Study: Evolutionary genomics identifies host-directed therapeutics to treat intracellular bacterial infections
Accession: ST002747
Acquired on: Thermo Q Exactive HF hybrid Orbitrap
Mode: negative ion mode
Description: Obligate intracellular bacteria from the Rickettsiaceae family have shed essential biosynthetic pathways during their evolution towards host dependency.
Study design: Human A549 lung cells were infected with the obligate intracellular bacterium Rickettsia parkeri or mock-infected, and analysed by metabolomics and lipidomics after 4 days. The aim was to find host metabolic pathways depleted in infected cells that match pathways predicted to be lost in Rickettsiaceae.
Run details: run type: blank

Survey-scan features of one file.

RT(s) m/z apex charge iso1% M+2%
520 236.0912 9.5e4 - - -
520 445.0837 9.3e4 - - -
520 231.9452 7.2e4 - - -
520 221.9028 6.4e4 - - -
520 203.0420 6.0e4 - - -
520 312.0216 5.9e4 - - -
520 314.0340 5.8e4 - - -
520 234.9239 5.2e4 - - -
520 131.0348 5.0e4 - - -
520 61.9795 4.8e4 - - -
520 192.0317 5.5e5 1 6 -
520 206.9788 3.9e5 - - -
520 305.0118 2.3e5 - - -
520 243.0291 1.3e5 - - -
520 227.0128 6.7e4 - - -
520 198.9471 5.4e4 - - -
520 167.0097 5.2e4 - - -
521 299.9191 2.0e5 - - -
521 315.9694 6.2e4 - - -
521 91.0201 2.2e5 - - -
521 196.9500 1.8e5 - - -
521 252.9846 1.4e5 - - -
521 274.9666 6.7e4 - - -
521 172.0226 5.5e4 - - -
522 91.0061 1.5e5 - - -
522 211.0758 1.3e5 - - -
522 197.9631 9.6e4 - - -
522 320.9717 8.0e4 - - -
522 311.0157 5.3e4 - - -
522 112.9633 7.1e4 - - -
522 119.9469 7.0e4 - - -
523 129.9757 1.2e5 - - -
523 102.9487 9.4e4 - - -
523 192.9287 7.0e4 - - -
523 136.8631 6.7e4 - - -
523 188.9331 6.4e4 - - -
523 102.9568 6.4e4 - - -
523 189.9315 5.9e4 - - -
523 170.8708 5.6e4 - - -
523 349.8673 5.4e4 - - -
523 172.8302 4.6e4 - - -
523 162.8391 2.3e5 - - -
523 160.8420 2.2e5 - - -
523 258.9159 1.8e5 - - -
523 134.8652 1.7e5 - - -
523 180.8996 1.2e5 - - -
523 170.8332 1.0e5 - - -
523 273.8912 1.0e5 - - -
523 180.9731 7.6e4 - - -
523 207.9186 7.3e4 - - -
523 335.8911 6.6e4 - - -
523 168.8362 6.5e4 - - -
523 240.9109 6.0e4 - - -
523 146.9386 4.5e5 - - -
523 187.8610 2.4e5 - - -
523 132.8678 2.1e5 - - -
523 189.8580 1.5e5 - - -
523 213.8798 1.1e5 - - -
523 326.9033 1.0e5 - - -
523 214.8800 7.2e4 - - -
523 164.8360 6.9e4 - - -
523 386.8412 6.9e4 - - -
523 172.9578 6.5e4 - - -
523 339.8383 6.5e4 - - -
523 177.9030 5.8e4 - - -
523 131.0462 5.5e4 - - -
523 223.9084 5.5e4 - - -
523 316.9091 4.9e4 - - -
523 91.0077 7.7e4 - - -
524 131.0540 2.0e5 - - -
524 239.0341 1.7e5 - - -
524 316.9769 1.3e5 - - -
524 113.0086 5.4e4 - - -
524 151.0688 5.0e5 - - -
524 234.0422 3.2e5 - - -
524 240.9576 6.8e4 - - -
525 196.9761 1.9e5 - - -
525 323.1317 3.6e5 1 16 -
525 186.9895 3.0e5 - - -
525 355.0687 2.2e5 - - -
525 107.0874 1.7e5 - - -
525 104.0686 1.6e5 - - -
525 337.0930 1.4e5 - - -
525 269.0235 1.2e5 - - -
525 132.0575 1.1e5 - - -
525 344.1045 8.3e4 - - -
525 352.0597 7.3e4 - - -
525 292.0054 7.2e4 - - -
525 267.0097 5.6e4 - - -
525 323.0138 5.4e4 - - -
525 80.2802 5.2e4 - - -
525 177.0402 5.1e4 - - -
525 80.2814 4.9e4 - - -
526 525.1099 3.6e5 1 26 -
526 146.0459 2.0e5 - - -
526 547.0923 1.8e5 1 25 -
526 205.0000 1.7e5 - - -
526 247.0416 1.6e5 - - -
526 503.1282 1.5e5 - - -
526 301.1493 1.5e5 - - -
526 351.0608 1.3e5 - - -
526 298.1298 1.2e5 - - -
526 357.0519 1.1e5 - - -
526 147.0522 9.9e4 - - -
526 148.5532 9.8e4 - - -
526 149.5788 9.5e4 - - -
526 133.0667 8.8e4 - - -
526 133.0143 6.3e4 - - -
526 345.1133 5.8e4 - - -
526 251.0023 5.1e4 - - -
526 375.0379 4.0e5 1 14 14
526 352.0487 3.7e5 - - -
526 129.0416 2.2e5 - - -
526 557.0475 1.2e5 - - -
526 502.1207 1.0e5 - - -
526 153.0004 8.9e4 - - -
526 342.0946 8.0e4 - - -
526 235.0037 7.4e4 - - -
526 195.0509 6.0e4 - - -
526 267.9529 6.0e4 - - -
526 189.9402 5.7e4 - - -
526 157.0505 5.7e4 - - -
526 88.9880 5.1e4 - - -
527 343.1006 5.7e5 - - -
527 320.1122 3.6e5 - - -
527 493.1728 2.8e5 1 17 -
527 233.9358 1.7e5 - - -
527 170.9910 1.6e5 - - -
527 188.9416 1.3e5 - - -
527 515.1550 1.0e5 - - -
527 390.8704 8.9e4 - - -
527 243.9871 6.5e4 - - -
527 88.0040 6.1e4 - - -
527 161.0455 5.3e4 - - -
527 212.0603 1.9e5 - - -
527 231.9955 1.4e5 - - -
527 524.1026 1.2e5 - - -
527 323.0296 8.7e4 - - -
527 287.9982 7.1e4 - - -
527 185.0066 6.8e4 - - -
527 188.9816 5.1e4 - - -
527 441.0779 4.8e4 - - -
528 91.0193 2.6e5 - - -
528 263.0577 7.6e4 - - -
528 729.1019 7.4e4 - - -
528 147.0298 5.8e4 - - -
528 160.9355 5.1e4 - - -
528 202.9973 8.6e4 - - -
528 249.9914 6.3e4 - - -
528 389.0333 1.1e5 - - -
529 171.0465 2.5e5 - - -
529 357.9801 1.1e5 - - -
529 288.9828 8.1e4 - - -
529 406.0962 6.4e4 - - -
529 411.0144 5.9e4 - - -
529 324.1605 5.8e4 - - -
529 256.0243 5.1e4 - - -
529 443.0260 4.9e4 - - -
529 231.9872 4.8e4 - - -
529 234.0423 3.6e5 1 7 -
529 238.9607 2.8e5 - - -
529 248.9218 2.2e5 1 17 -
529 207.0233 1.7e5 - - -
529 365.0824 8.3e4 - - -
529 250.9893 7.1e4 - - -
529 221.9028 5.8e4 - - -
529 394.9198 5.8e4 - - -
529 362.8756 5.3e4 - - -
529 209.0204 5.2e4 - - -
529 274.9374 4.8e4 - - -
529 219.0647 4.7e4 - - -
529 174.0883 2.6e5 1 11 -
529 131.0824 9.1e4 - - -
529 265.9796 9.0e4 - - -
529 181.1323 8.5e4 - - -
530 316.9769 1.7e5 - - -
530 240.9576 8.7e4 - - -
530 239.0341 2.3e5 - - -
530 307.0216 5.9e4 - - -
531 384.9645 6.1e4 - - -
531 194.9058 1.2e5 - - -
531 231.9962 4.8e4 - - -
532 140.9860 1.4e5 - - -
532 273.8912 9.4e4 - - -
533 113.0081 7.5e4 - - -
533 177.9030 6.7e4 - - -
533 315.8334 6.1e4 - - -
533 213.8797 1.0e5 - - -
533 339.8384 5.8e4 - - -
533 255.8222 5.4e4 - - -
534 218.0806 5.3e4 - - -
535 162.8391 3.2e5 - - -
536 91.0062 1.3e5 - - -
536 91.0002 7.0e4 - - -
536 257.8192 5.1e4 - - -
537 349.8673 6.0e4 - - -
538 87.0088 3.9e5 1 4 -
538 113.0070 7.4e4 - - -
538 130.0508 6.1e4 - - -
538 387.1147 1.5e5 - - -
538 404.1048 6.7e4 - - -
539 113.0078 7.6e4 - - -
540 112.9637 7.0e4 - - -
540 195.8552 7.4e4 - - -
540 126.8809 6.1e4 - - -
541 170.8332 2.8e5 1 6 59
541 168.8362 1.9e5 - - -
541 214.8800 1.3e5 - - -
541 164.8360 9.8e4 - - -
541 174.8289 7.0e4 - - -
541 160.8420 3.2e5 - - -
541 189.8580 2.2e5 - - -
541 335.8911 8.7e4 - - -
541 113.0085 6.5e4 - - -
541 325.8622 5.8e4 - - -
541 182.8964 7.9e4 - - -
542 240.9109 9.6e4 - - -
542 394.8908 7.1e4 - - -
542 144.9432 5.1e4 - - -
542 386.8413 1.5e5 1 18 -
542 153.0004 8.7e4 - - -
542 197.8521 7.7e4 - - -
542 199.8501 5.0e4 - - -
543 126.8809 5.4e4 - - -
544 306.0766 7.7e4 - - -
544 207.9186 1.5e5 - - -
544 113.0084 6.5e4 - - -
545 187.8610 3.9e5 - - -
545 87.0088 3.4e5 - - -
546 209.0601 5.3e4 - - -
546 180.8996 2.1e5 - - -
546 126.8809 6.4e4 - - -
547 134.8651 2.3e5 - - -
547 87.0088 4.0e5 - - -
547 400.1557 5.8e4 - - -
548 130.0508 5.1e4 - - -
549 408.8234 8.0e4 - - -
549 113.0084 7.5e4 - - -
549 136.8631 9.8e4 - - -
549 112.9633 7.3e4 - - -
549 68.9957 2.3e5 - - -
549 248.9605 7.4e4 - - -
550 326.9034 1.7e5 - - -
550 197.9631 1.3e5 - - -
550 119.9469 1.0e5 - - -
550 102.9568 1.1e5 - - -
550 275.9060 5.4e4 - - -
551 258.9159 3.2e5 - - -
551 248.8871 4.7e4 - - -
552 126.8807 6.5e4 - - -
554 113.0073 7.4e4 - - -
554 340.8358 5.5e4 - - -
555 87.0088 3.7e5 1 4 -
555 75.0088 3.1e5 - - -
555 112.9646 6.6e4 - - -
555 113.0077 7.0e4 - - -
555 112.9882 6.5e4 - - -
556 140.9860 1.1e5 - - -
556 126.8809 6.2e4 - - -
556 126.9050 4.2e5 - - -
556 150.0932 2.2e5 - - -
556 236.9896 5.5e4 - - -
557 132.8678 3.3e5 - - -
557 170.8708 1.4e5 - - -
557 180.9730 1.2e5 - - -
557 197.8898 9.5e4 - - -
557 136.9097 9.4e4 - - -
557 336.8585 9.4e4 - - -
557 172.8678 7.1e4 - - -
557 224.9087 4.9e4 - - -
557 136.8944 4.7e4 - - -
558 328.9038 8.3e4 - - -
558 209.9190 5.9e4 - - -
558 192.9288 3.9e5 - - -
558 260.9162 1.5e5 - - -
558 388.8418 1.3e5 1 15 37
558 338.8591 7.4e4 - - -
558 132.0302 1.0e5 - - -
559 113.0087 5.6e4 - - -
559 146.9234 2.0e5 - - -
560 87.0088 3.5e5 - - -
560 194.9243 1.5e5 - - -
560 148.9187 7.8e4 - - -
560 262.9119 6.3e4 - - -
561 126.9050 3.9e5 - - -
561 140.9860 8.6e4 - - -
563 126.8808 5.3e4 - - -
563 140.9860 9.0e4 - - -
566 91.0203 1.8e5 - - -
566 196.8944 1.0e5 - - -
566 126.9053 3.8e5 - - -
566 164.9570 1.3e5 - - -
566 264.8819 5.4e4 - - -
568 462.0540 4.7e4 - - -
568 280.0732 1.5e5 - - -
568 140.9860 1.0e5 - - -
568 172.9578 8.5e4 - - -
568 282.0734 5.3e4 - - -
568 328.0791 1.0e5 - - -
568 249.1392 6.4e4 - - -
568 113.0085 5.7e4 - - -
569 407.3096 5.6e5 1 14 -
569 588.4655 5.5e5 1 24 4
569 87.0088 3.9e5 - - -
569 383.2861 2.4e5 1 13 -
569 226.1539 2.2e5 1 8 -
569 461.2290 2.0e5 - - -
569 587.4592 1.8e5 - - -
569 360.2978 1.8e5 - - -
569 542.4595 1.6e5 1 22 -
569 181.1454 1.4e5 - - -
569 605.4558 1.4e5 1 26 -
569 243.1439 1.2e5 - - -
569 397.2807 1.2e5 - - -
569 578.4367 9.5e4 - - -
569 325.0720 6.6e4 - - -
569 459.2814 6.3e4 - - -
569 541.4533 6.3e4 - - -
569 165.0224 4.9e4 - - -
569 406.3034 1.6e5 - - -
569 247.1295 1.2e5 - - -
569 424.2997 8.2e4 - - -
569 382.2798 6.7e4 - - -
569 604.4501 6.4e4 - - -
570 137.1202 1.2e5 - - -
570 265.1260 1.2e5 - - -
570 173.1043 9.7e4 - - -
570 216.1250 9.1e4 - - -
570 429.2915 8.4e4 - - -
570 163.1218 7.8e4 - - -
570 178.1357 7.5e4 - - -
570 463.2293 6.2e4 - - -
570 460.2220 5.2e4 - - -
570 529.2162 5.1e4 - - -
570 326.0787 4.0e5 1 10 -
570 195.0509 2.3e5 1 7 -
570 278.1252 1.5e5 - - -
570 300.1071 6.6e4 - - -
570 218.9633 5.7e4 - - -
570 451.2735 5.6e4 - - -
570 154.0621 1.6e5 - - -
570 316.1232 1.5e5 - - -
571 129.9757 2.5e5 - - -
571 90.9872 2.0e5 - - -
571 394.0660 1.5e5 - - -
571 238.1070 9.0e4 - - -
571 223.9085 6.6e4 - - -
571 112.9627 6.3e4 - - -
571 96.9696 4.6e5 - - -
572 91.0191 2.0e5 - - -
573 68.9957 2.5e5 - - -
573 112.9641 7.9e4 - - -
573 258.9778 6.2e4 - - -
573 187.9418 2.5e5 - - -
573 232.9313 1.8e5 1 21 -
573 229.9372 9.9e4 - - -
573 303.0746 4.9e4 - - -
574 96.9696 5.5e5 - - -
574 87.0088 4.1e5 - - -
574 164.9570 1.7e5 - - -
574 475.2166 6.0e4 - - -
574 340.0819 5.2e4 - - -
574 299.0788 5.6e5 1 9 21
574 367.0663 1.5e5 1 14 34
574 407.2291 1.1e5 1 19 42
574 289.0500 1.0e5 - - -
574 112.9879 7.0e4 - - -
574 351.0504 6.3e4 - - -
574 316.0689 4.8e4 - - -
574 362.8757 4.8e4 - - -
575 284.1673 1.1e5 - - -
575 233.9301 4.8e4 - - -
575 113.0073 7.2e4 - - -
576 232.9443 4.7e4 - - -
576 112.9625 5.9e4 - - -
576 68.9957 2.3e5 - - -
576 119.9469 7.7e4 - - -
577 197.9632 1.4e5 - - -
577 78.9590 4.9e4 - - -
577 284.0569 7.4e4 - - -
578 91.0189 1.7e5 - - -
578 112.9880 6.6e4 - - -
578 113.0084 5.9e4 - - -
579 248.9605 5.8e4 - - -
579 126.8809 4.8e4 - - -
579 102.9568 8.1e4 - - -
579 112.9630 7.2e4 - - -
579 164.8361 6.6e4 - - -
580 96.9696 5.1e5 - - -
580 75.0088 3.6e5 - - -
580 189.9316 1.8e5 - - -
580 140.9861 7.1e4 - - -
580 299.9192 5.0e4 - - -
580 160.8420 2.0e5 - - -
581 112.9878 6.5e4 - - -
581 132.8678 4.0e5 - - -
581 134.8651 3.3e5 - - -
581 126.8809 5.4e4 - - -
582 87.0088 4.3e5 - - -
582 91.0198 2.3e5 - - -
